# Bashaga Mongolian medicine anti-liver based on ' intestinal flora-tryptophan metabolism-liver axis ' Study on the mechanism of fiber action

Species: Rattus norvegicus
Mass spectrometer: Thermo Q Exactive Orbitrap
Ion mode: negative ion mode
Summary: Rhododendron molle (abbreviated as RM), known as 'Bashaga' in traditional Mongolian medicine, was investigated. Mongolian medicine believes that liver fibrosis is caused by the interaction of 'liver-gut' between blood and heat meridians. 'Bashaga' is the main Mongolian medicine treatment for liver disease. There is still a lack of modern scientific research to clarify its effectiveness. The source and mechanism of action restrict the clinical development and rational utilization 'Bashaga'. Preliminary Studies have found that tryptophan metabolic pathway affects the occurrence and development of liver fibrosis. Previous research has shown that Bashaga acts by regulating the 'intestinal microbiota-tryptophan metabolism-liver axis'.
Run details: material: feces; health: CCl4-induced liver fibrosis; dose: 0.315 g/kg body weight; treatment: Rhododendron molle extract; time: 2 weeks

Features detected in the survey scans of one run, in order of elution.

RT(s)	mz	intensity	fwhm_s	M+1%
186	246.0440	5.0e4	21	-
186	267.1349	4.4e4	17	-
186	362.1001	4.3e4	9	-
186	312.1091	3.8e4	17	-
186	199.8504	3.7e4	15	-
188	263.0596	4.6e5	19	-
188	267.0909	4.0e5	11	-
188	303.1560	3.7e5	9	-
188	229.1554	3.6e5	13	-
188	201.0221	2.7e5	9	-
188	293.0703	2.6e5	13	-
188	301.0941	2.4e5	9	-
188	247.1185	1.7e5	17	-
188	395.1706	1.4e5	9	-
188	234.0402	1.4e5	9	-
188	319.0492	8.6e4	26	-
188	307.9907	8.2e4	11	-
188	285.1456	7.6e4	11	-
188	285.0550	7.4e4	9	-
188	311.1249	6.4e4	30	-
188	290.0706	5.1e4	19	-
188	337.1408	4.6e4	11	-
190	297.0659	1.8e5	11	-
190	413.1013	1.1e5	17	-
192	239.1035	5.9e5	11	-
192	276.0990	5.4e5	6	-
192	383.0918	4.5e5	15	-
192	241.0715	3.7e5	9	-
192	216.0873	3.1e5	34	-
192	263.0674	2.8e5	6	-
192	273.0439	2.6e5	9	-
192	124.0392	2.3e5	17	-
192	179.0342	2.3e5	11	-
192	259.0282	2.1e5	11	-
192	323.1612	2.0e5	13	-
192	268.0285	2.0e5	9	-
192	232.1090	1.9e5	6	-
192	198.0765	1.8e5	23	-
192	254.0667	1.4e5	19	-
192	282.0441	1.2e5	9	-
192	245.1027	1.2e5	36	-
192	519.1442	1.0e5	15	-
192	238.0718	1.0e5	21	-
192	243.0330	7.6e4	11	-
192	210.0402	7.2e4	17	-
192	335.1254	5.3e4	21	-
194	203.0919	5.9e5	9	-
194	136.8905	5.3e5	32	-
194	175.0967	4.9e5	9	-
194	321.1013	4.2e5	13	28
194	145.0495	4.2e5	9	-
194	301.1292	3.8e5	19	18
194	187.0604	3.5e5	19	-
194	341.0624	2.9e5	9	-
194	235.0643	2.7e5	26	-
194	305.0701	2.4e5	26	-
194	311.1687	2.2e5	17	-
194	232.1187	2.1e5	9	-
194	295.0968	2.0e5	9	-
194	135.8936	1.9e5	17	-
194	323.1169	1.8e5	30	-
194	153.8676	1.8e5	9	-
194	291.1813	1.4e5	19	-
194	332.0779	1.3e5	13	-
194	293.1145	1.2e5	13	-
194	389.0910	1.1e5	15	-
194	243.8991	1.1e5	11	-
194	146.9649	9.9e4	30	-
194	243.0618	9.7e4	15	-
194	299.0706	8.9e4	13	-
194	387.1226	8.9e4	15	-
194	335.0806	8.8e4	40	-
194	300.1927	8.8e4	21	-
194	230.9966	8.7e4	6	-
194	347.0804	8.7e4	21	-
194	230.0307	8.2e4	11	-
194	330.2034	7.9e4	13	-
194	337.0421	7.6e4	9	-
194	258.0441	7.4e4	9	-
194	374.1248	7.0e4	9	-
194	345.0649	6.9e4	19	-
194	365.0905	6.8e4	34	-
194	185.0811	6.4e4	21	-
194	330.0652	6.4e4	13	-
194	190.0502	6.1e4	17	-
194	350.0884	6.0e4	11	-
194	317.0700	5.9e4	24	-
194	352.1043	4.5e4	13	-
194	284.1139	4.4e4	15	-
194	287.1248	3.6e4	13	-
197	181.0498	5.1e5	9	-
197	243.1711	2.4e5	11	-
197	461.1851	2.3e5	15	30
197	485.1121	1.7e5	17	-
197	471.1327	1.6e5	21	-
197	349.0961	1.5e5	30	-
197	277.0752	1.4e5	19	-
197	222.0768	1.3e5	11	-
197	264.0875	1.2e5	9	-
197	513.1069	1.1e5	11	-
197	269.0239	9.9e4	9	-
197	443.2285	9.3e4	24	-
197	143.0702	9.1e4	9	-
197	441.0856	8.3e4	13	-
197	132.8990	8.1e4	17	-
197	385.1075	6.7e4	17	-
197	137.8907	5.8e4	30	-
197	284.0833	5.7e4	15	-
197	255.0621	4.5e4	15	-
199	455.1017	4.7e5	13	18
199	261.1343	3.9e5	28	-
199	281.1064	3.5e5	9	-
199	409.2810	2.9e5	9	-
199	472.2765	2.5e5	11	-
199	351.0543	2.4e5	6	-
199	425.1030	2.4e5	9	-
199	271.1187	2.2e5	15	-
199	189.1125	2.1e5	15	-
199	257.0678	2.0e5	9	-
199	279.0909	1.8e5	28	-
199	483.0963	1.6e5	9	-
199	227.0562	1.6e5	17	-
199	161.0810	1.5e5	13	-
199	257.0601	1.2e5	6	-
199	455.2868	1.1e5	11	-
199	297.0987	1.0e5	15	-
199	411.1117	1.0e5	13	-
199	357.2142	9.9e4	13	-
199	259.0725	9.2e4	9	-
199	243.0872	8.6e4	30	-
199	211.0605	8.4e4	30	-
199	359.0441	7.8e4	19	-
199	242.1031	7.5e4	32	-
199	194.9051	7.3e4	21	-
199	311.1159	7.3e4	9	-
199	335.2073	6.8e4	17	-
199	169.0861	6.5e4	30	-
199	296.1136	6.4e4	9	-
199	333.1554	5.6e4	17	-
199	239.0923	5.2e4	9	-
201	257.1029	4.9e5	17	-
201	271.0472	3.9e5	11	-
201	176.0344	3.3e5	11	-
201	527.0865	1.2e5	9	-
201	194.0452	8.7e4	24	-
203	305.1064	4.8e5	45	-
203	359.0806	4.5e5	13	-
203	117.0544	4.0e5	9	-
203	201.0762	3.9e5	11	-
203	539.1705	3.1e5	11	-
203	271.0821	2.1e5	9	-
203	248.0559	2.0e5	9	-
203	351.1479	2.0e5	9	-
203	363.1594	1.7e5	9	-
203	594.2407	1.1e5	9	-
203	339.1114	9.7e4	13	-
203	196.0609	9.7e4	13	-
203	233.0484	7.4e4	13	-
203	345.1555	6.1e4	26	-
205	379.1761	5.0e5	6	-
205	255.0870	4.7e5	17	-
205	197.1175	3.9e5	9	-
205	467.0654	3.9e5	9	-
205	314.1068	3.7e5	9	-
205	435.2056	3.6e5	17	-
205	365.1270	2.3e5	9	-
205	545.3329	2.1e5	26	-
205	515.1224	2.0e5	11	-
205	397.1864	1.9e5	56	-
205	470.2605	1.8e5	9	-
205	262.0718	1.7e5	9	-
205	233.1389	1.6e5	6	-
205	501.1436	1.4e5	6	-
205	294.0984	8.5e4	15	-
205	482.3022	7.2e4	13	-
205	451.2550	7.1e4	11	-
205	459.1692	6.8e4	28	-
205	261.0880	6.5e4	9	-
205	479.1587	6.2e4	19	-
205	287.1040	5.8e4	15	-
207	361.1407	2.4e5	8	-
207	486.2531	1.9e5	11	-
207	303.6064	1.3e5	17	-
209	467.1014	5.2e5	11	19
209	220.0609	4.6e5	11	-
209	241.0713	3.4e5	11	-
209	276.0181	2.9e5	8	-
209	487.1640	5.4e4	15	-
211	427.2334	5.3e5	32	20
211	333.1371	5.3e5	43	-
211	295.1216	4.2e5	11	-
211	265.1061	3.3e5	19	-
211	635.2713	3.1e5	15	-
211	671.2751	2.7e5	9	-
211	133.0647	2.7e5	11	-
211	247.9415	2.0e5	8	-
211	329.0694	1.9e5	11	-
211	239.0959	1.9e5	8	-
211	135.0439	1.8e5	11	-
211	323.0801	1.7e5	11	-
211	123.0438	1.5e5	6	-
211	382.2317	1.4e5	17	-
211	197.0811	7.7e4	26	-
211	325.1292	7.6e4	13	-
211	312.6118	6.0e4	13	-
214	466.2917	4.9e5	13	-
214	253.1078	3.7e5	19	-
214	377.2179	3.6e5	19	-
214	275.0594	3.4e5	13	-
214	291.1017	2.2e5	9	-
214	591.2812	2.2e5	13	-
214	449.1460	1.3e5	9	-
214	355.1423	1.3e5	9	-
216	349.1323	5.7e5	13	-
216	196.0065	5.3e5	9	-
216	275.1498	4.9e5	9	-
216	456.2816	4.8e5	13	-
216	319.2123	4.6e5	13	-
216	836.5848	4.6e5	9	-
216	254.1031	4.4e5	9	-
216	393.2860	4.2e5	13	-
216	333.1917	4.1e5	13	-
216	197.8071	4.0e5	9	-
216	343.0854	4.0e5	47	-
216	203.1280	3.7e5	15	-
216	303.1811	3.6e5	19	-
216	195.8100	3.4e5	6	-
216	331.1761	3.4e5	28	-
216	457.1166	3.3e5	11	-
216	439.2918	3.3e5	9	-
216	513.1763	3.2e5	11	-
216	323.1611	3.1e5	9	-
216	269.1030	3.1e5	11	-
216	665.2822	2.9e5	13	-
216	423.0751	2.8e5	11	-
216	375.2023	2.6e5	28	-
216	317.1602	2.6e5	23	-
216	325.0957	2.6e5	11	-
216	463.1634	2.5e5	21	-
216	419.2283	2.4e5	28	-
216	171.0652	2.3e5	11	-
216	213.0762	2.2e5	34	-
216	424.2188	2.2e5	17	-
216	435.2596	2.1e5	17	-
216	461.0545	2.1e5	13	-
216	252.0333	2.0e5	11	-
216	461.1477	2.0e5	17	-
216	181.0133	1.8e5	19	-
216	439.1638	1.8e5	19	-
216	313.1292	1.8e5	17	-
216	498.2555	1.8e5	9	-
216	467.1952	1.7e5	21	-
216	239.0919	1.7e5	17	-
216	315.0904	1.6e5	38	-
216	261.1706	1.6e5	13	-
216	215.1282	1.5e5	21	-
216	635.3099	1.5e5	6	-
216	435.1298	1.4e5	17	-
216	311.1156	1.4e5	11	-
216	403.1792	1.4e5	11	-
216	435.1669	1.3e5	19	-
216	491.1952	1.3e5	21	-
216	365.1614	1.3e5	13	-
216	288.6195	1.2e5	9	-
216	252.0874	1.0e5	11	-
216	433.1149	9.7e4	17	-
216	276.0853	9.5e4	9	-
218	289.0751	5.8e5	15	-
218	237.0803	5.0e5	13	-
218	407.2648	3.2e5	13	-
218	137.0232	3.2e5	9	-
218	399.0836	2.7e5	9	-
218	423.2963	2.4e5	11	-
218	181.0497	2.4e5	9	-
218	329.1604	2.4e5	45	-
218	379.1425	1.4e5	21	-
218	213.1126	1.2e5	17	-
220	209.0810	5.2e5	13	-
220	347.1498	5.1e5	6	-
220	355.0966	4.1e5	9	-
220	453.2970	3.2e5	8	-
220	373.0949	3.0e5	17	-
220	401.1245	2.6e5	13	-
220	339.0943	2.4e5	11	-
220	327.0906	2.3e5	23	-
220	455.2653	1.8e5	43	-
220	431.1350	1.8e5	21	-
220	172.0969	1.7e5	13	-
220	281.0698	1.6e5	15	-
220	575.2516	1.5e5	11	-
220	236.0720	1.3e5	11	-
220	703.2626	1.2e5	15	-
220	199.0968	1.1e5	21	-
222	285.1341	5.3e5	34	-
222	417.1194	5.3e5	11	-
222	313.1655	5.2e5	28	-
222	383.2075	4.8e5	36	-
222	450.2972	4.8e5	8	-
222	309.1012	4.6e5	21	-
222	299.1496	4.6e5	21	-
222	211.0969	3.5e5	11	-
222	261.1129	3.3e5	17	-
222	579.1500	3.2e5	11	-
222	543.3173	3.1e5	23	-
222	425.2180	2.5e5	34	-
222	399.2023	2.4e5	41	-
222	267.0905	2.3e5	15	-
222	511.2910	2.3e5	28	-
222	355.1759	2.2e5	49	-
222	429.1946	2.2e5	19	-
222	171.1016	2.1e5	8	-
222	417.2492	2.0e5	19	-
222	559.2576	2.0e5	39	-
222	515.3221	1.8e5	19	-
222	543.1875	1.7e5	8	-
222	437.1474	1.5e5	19	-
222	590.3001	1.5e5	17	-
222	619.3149	1.4e5	23	-
222	417.1579	1.4e5	13	-
222	453.2155	1.3e5	28	-
222	367.1765	1.3e5	17	-
222	677.2826	1.1e5	11	-
224	363.1813	5.3e5	11	-
224	269.1393	4.8e5	30	-
224	405.2492	4.3e5	30	-
224	528.3255	3.9e5	21	-
224	347.2074	3.5e5	11	-
224	255.1234	3.3e5	26	-
224	527.1921	3.1e5	15	-
224	449.1844	2.8e5	34	-
224	249.0799	2.6e5	19	-
224	454.2657	2.4e5	26	-
224	541.3017	2.3e5	21	-
224	447.1685	2.3e5	43	-
224	613.1919	2.2e5	17	-
224	315.1440	2.2e5	21	-
224	465.1792	1.8e5	41	-
224	471.1687	1.4e5	30	-
224	301.1110	1.4e5	17	-
224	491.1557	1.4e5	13	-
224	281.1029	1.2e5	19	-
226	363.1090	5.2e5	11	-
226	305.1170	4.5e5	8	-
226	211.0604	4.5e5	6	-
226	247.1547	4.0e5	11	-
226	229.1076	3.9e5	21	-
226	429.1582	3.4e5	30	-
226	335.1167	2.9e5	30	-
226	513.3070	2.9e5	21	-
226	273.1344	2.4e5	17	-
226	477.1766	2.4e5	8	-
226	439.2355	1.8e5	21	-
226	401.1634	1.8e5	34	-
226	383.2436	1.7e5	11	-
226	483.2598	1.7e5	32	-
226	541.1717	1.7e5	11	-
226	468.2957	1.7e5	8	-
226	377.1616	1.5e5	15	-
226	445.1893	1.5e5	34	-
226	293.1393	1.5e5	26	-
228	351.0846	5.9e5	8	-
228	241.1440	5.4e5	17	-
228	288.0511	5.3e5	8	-
228	119.0489	5.0e5	6	-
228	495.2960	5.0e5	30	29
228	481.1640	4.8e5	8	-
228	299.0957	4.4e5	11	-
228	357.1917	4.1e5	36	-
228	315.1811	4.1e5	38	-
228	555.1865	3.9e5	11	-
228	503.2321	3.8e5	17	-
228	615.2076	3.6e5	11	-
228	197.0811	3.6e5	8	-
228	541.2078	3.2e5	11	-
228	311.1498	3.1e5	28	-
228	523.2910	2.9e5	28	-
228	437.2207	2.9e5	26	-
228	239.1284	2.8e5	17	-
228	571.2554	2.7e5	26	-
228	261.0799	2.5e5	15	-
228	227.0919	2.5e5	28	-
228	473.1847	2.5e5	32	-
228	601.3047	2.4e5	30	-
228	663.2541	2.1e5	11	-
228	417.2129	2.1e5	28	-
228	185.0810	2.1e5	13	-
228	489.2699	2.1e5	11	-
228	325.1312	1.9e5	11	-
228	193.0497	1.9e5	13	-
228	327.1447	1.8e5	40	-
228	565.3377	1.8e5	30	-
228	411.2018	1.7e5	23	-
228	499.2001	1.7e5	39	-
228	228.0744	1.5e5	26	-
228	415.1971	1.5e5	23	-
228	573.2724	1.5e5	26	-
228	539.2857	1.4e5	19	-
228	509.2749	1.1e5	21	-
231	127.0752	4.7e5	8	-
231	433.1897	4.7e5	36	-
